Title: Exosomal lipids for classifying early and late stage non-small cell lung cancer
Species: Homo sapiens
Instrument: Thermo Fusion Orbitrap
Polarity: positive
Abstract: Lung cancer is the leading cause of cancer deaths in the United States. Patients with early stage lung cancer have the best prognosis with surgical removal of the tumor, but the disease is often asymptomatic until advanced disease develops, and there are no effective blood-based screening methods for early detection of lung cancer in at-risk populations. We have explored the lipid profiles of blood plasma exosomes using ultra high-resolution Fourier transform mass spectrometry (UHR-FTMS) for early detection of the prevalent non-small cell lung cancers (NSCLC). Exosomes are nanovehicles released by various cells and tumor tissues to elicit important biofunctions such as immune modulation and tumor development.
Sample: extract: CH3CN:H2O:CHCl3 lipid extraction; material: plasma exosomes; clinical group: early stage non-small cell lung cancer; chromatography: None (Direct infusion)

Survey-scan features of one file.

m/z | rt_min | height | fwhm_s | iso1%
776.599 | 4.25 | 8.0e4 | 253 | -
469.329 | 4.25 | 6.8e4 | 124 | -
278.211 | 4.25 | 5.7e4 | 199 | -
359.204 | 4.25 | 5.6e4 | 199 | -
713.422 | 4.25 | 5.6e4 | 151 | -
522.294 | 4.25 | 5.5e4 | 48 | -
414.296 | 4.25 | 5.4e4 | 141 | -
600.394 | 4.25 | 5.4e4 | 221 | -
384.296 | 4.25 | 5.2e4 | 48 | -
503.377 | 4.25 | 5.2e4 | 87 | -
733.557 | 4.25 | 5.1e4 | 151 | -
551.381 | 4.25 | 5.0e4 | 92 | -
630.379 | 4.25 | 4.9e4 | 113 | -
259.282 | 4.25 | 4.9e4 | 92 | -
546.876 | 4.25 | 4.5e4 | 87 | -
906.842 | 4.25 | 4.4e4 | 54 | -
792.708 | 4.25 | 4.4e4 | 70 | -
579.928 | 4.25 | 4.3e4 | 27 | -
200.201 | 4.25 | 4.2e4 | 114 | -
485.290 | 4.25 | 4.1e4 | 38 | -
274.274 | 4.25 | 4.1e4 | 86 | -
427.378 | 4.25 | 4.0e4 | 119 | -
612.414 | 4.25 | 3.9e4 | 92 | -
323.170 | 4.25 | 3.8e4 | 32 | -
522.355 | 4.25 | 3.8e4 | 32 | -
828.809 | 4.34 | 7.5e4 | 97 | -
681.494 | 4.34 | 6.7e4 | 269 | -
686.200 | 4.34 | 5.7e4 | 232 | -
734.570 | 4.34 | 5.7e4 | 215 | -
814.688 | 4.34 | 5.6e4 | 48 | -
413.266 | 4.34 | 5.1e4 | 232 | -
906.826 | 4.34 | 4.7e4 | 86 | -
242.211 | 4.43 | 6.6e4 | 280 | -
188.128 | 4.43 | 5.3e4 | 129 | -
909.788 | 4.43 | 5.2e4 | 97 | -
203.107 | 4.43 | 5.0e4 | 124 | -
825.694 | 4.43 | 4.6e4 | 119 | -
687.548 | 4.70 | 6.2e4 | 285 | -
816.641 | 4.70 | 4.5e4 | 157 | -
535.400 | 4.79 | 8.6e4 | 291 | -
